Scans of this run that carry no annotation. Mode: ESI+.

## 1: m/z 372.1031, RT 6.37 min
strong (>30%): 85.0286 93.0700 95.0856 99.0442 105.0700 107.0856 109.0649 119.0856 121.1012 123.0805 130.1591 133.1013 145.1013 149.0962 153.0911 163.1119 165.0910 174.1854 181.1222 183.1020 193.1225 243.0687 277.1437 291.1593 319.1539 319.1910 337.1645 337.2014

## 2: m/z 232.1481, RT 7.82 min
strong (>30%): 86.0351
medium (5-30%): 204.1532 232.1471

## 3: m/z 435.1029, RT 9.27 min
strong (>30%): 93.0699 95.0492 95.0855 97.0649 99.0441 105.0699 107.0854 109.0649 115.0754 119.0856 123.0805 133.1011 135.0806 145.1012 149.0962 157.1014 159.1171 161.0963 171.1164 175.1118 201.1275 213.1277 215.1435 245.1370 246.1416 271.1692 289.1806 417.0918

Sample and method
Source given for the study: environmental samples
Instrument: Q Exactive
Study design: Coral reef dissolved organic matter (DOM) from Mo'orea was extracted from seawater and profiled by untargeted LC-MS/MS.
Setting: coral reef, Mo'orea
Method: Q Exactive LC-MS/MS, PPL extract
Material: seawater DOM (PPL extract)
Title: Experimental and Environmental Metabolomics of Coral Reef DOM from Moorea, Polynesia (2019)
